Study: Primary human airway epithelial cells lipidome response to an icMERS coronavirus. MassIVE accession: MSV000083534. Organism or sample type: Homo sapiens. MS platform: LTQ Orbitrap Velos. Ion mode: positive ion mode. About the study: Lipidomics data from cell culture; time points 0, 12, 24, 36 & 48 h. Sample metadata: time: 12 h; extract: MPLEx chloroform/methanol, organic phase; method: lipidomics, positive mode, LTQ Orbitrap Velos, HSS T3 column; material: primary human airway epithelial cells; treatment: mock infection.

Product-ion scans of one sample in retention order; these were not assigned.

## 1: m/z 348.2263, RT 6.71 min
{99.0618, 50};
{155.1606, 64};
{157.0933, 49};
{169.1344, 59};
{188.2280, 43};
{209.2586, 74};
{264.1386, 478};
{265.1874, 146};
{271.1573, 62};
{274.2080, 57};
{285.2611, 47};
{288.2935, 73};
{289.1591, 59};
{291.2445, 41};
{292.2318, 200};
{302.1663, 82};
{303.2888, 49};
{305.0765, 52};
{312.1810, 63};
{313.2393, 131};
{320.1996, 82};
{330.2032, 999};
{331.1904, 500}

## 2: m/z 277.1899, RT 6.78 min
{113.0788, 43};
{137.1385, 40};
{149.0603, 185};
{165.0756, 62};
{181.1387, 64};
{189.1213, 65};
{193.1382, 43};
{203.1556, 265};
{205.0597, 412};
{207.1639, 43};
{217.1511, 148};
{219.1628, 114};
{221.1233, 382};
{231.1081, 181};
{235.2204, 84};
{241.2242, 70};
{249.1252, 151};
{259.1114, 999};
{259.9310, 97}

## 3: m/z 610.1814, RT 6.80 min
{149.0445, 160};
{167.0550, 60};
{221.0839, 259};
{239.0942, 156};
{281.0503, 110};
{285.0088, 290};
{299.0608, 224};
{344.9753, 52};
{355.0691, 999};
{400.9837, 84};
{415.0356, 97};
{418.9939, 85}

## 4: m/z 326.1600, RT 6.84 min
{137.0819, 65};
{138.0803, 79};
{153.1401, 53};
{163.1707, 66};
{171.9578, 56};
{175.0839, 45};
{183.1559, 109};
{212.0323, 56};
{219.1212, 191};
{219.8562, 49};
{225.1990, 92};
{237.2486, 69};
{238.2970, 93};
{242.0876, 76};
{243.1194, 722};
{252.1375, 123};
{254.0519, 60};
{267.1382, 46};
{268.1095, 50};
{270.0024, 67};
{280.2915, 116};
{281.1548, 47};
{285.1925, 57};
{290.3491, 101};
{298.3322, 190};
{308.1648, 999};
{309.1476, 554}

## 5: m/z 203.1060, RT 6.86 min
{112.0698, 204};
{113.1164, 120};
{125.0534, 44};
{133.1562, 47};
{140.0889, 145};
{143.0291, 518};
{143.9570, 46};
{145.0537, 49};
{147.1308, 78};
{155.0927, 999};
{156.0829, 99};
{157.0741, 152};
{161.9468, 119};
{170.1207, 120};
{175.1154, 101};
{185.0983, 695};
{186.1203, 59}

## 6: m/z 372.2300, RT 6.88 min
{288.1961, 999};
{289.2473, 123};
{312.0560, 54};
{327.2207, 65};
{337.2444, 41};
{354.1947, 633};
{355.1951, 600};
{356.1539, 70}

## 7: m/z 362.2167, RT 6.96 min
{95.0744, 41};
{97.1101, 60};
{99.0528, 138};
{101.0727, 40};
{113.0634, 110};
{123.0379, 45};
{157.0917, 62};
{169.1425, 52};
{261.2072, 61};
{279.1829, 72};
{302.1895, 53};
{344.2232, 999};
{345.2292, 606}

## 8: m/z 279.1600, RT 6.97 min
{123.0805, 80};
{149.0594, 190};
{260.1649, 75};
{261.1488, 126};
{261.1841, 202};
{279.1572, 999}

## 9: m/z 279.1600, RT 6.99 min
{149.0292, 194};
{177.1063, 53};
{205.0327, 999};
{219.1113, 85};
{221.1171, 181};
{233.1266, 82};
{243.1542, 108};
{251.1762, 42};
{261.1702, 758};
{262.0743, 56}

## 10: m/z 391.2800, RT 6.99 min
{140.1425, 57};
{149.0228, 999};
{289.2017, 122};
{291.1921, 45};
{307.2122, 297};
{373.2577, 91}

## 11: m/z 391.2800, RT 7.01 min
{113.1400, 276};
{148.9971, 760};
{166.9785, 211};
{261.2256, 129};
{271.1834, 59};
{279.1047, 999};
{289.1235, 82};
{331.0909, 101};
{333.2184, 93};
{346.9952, 42};
{349.1910, 43};
{359.2781, 44};
{373.2397, 674};
{374.3212, 145}

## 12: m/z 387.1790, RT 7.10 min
{97.0086, 42};
{105.0502, 999};
{119.0166, 68};
{126.9842, 151};
{144.9817, 41};
{233.0905, 59};
{263.0784, 167};
{265.1231, 106};
{281.0918, 445};
{369.2376, 63}
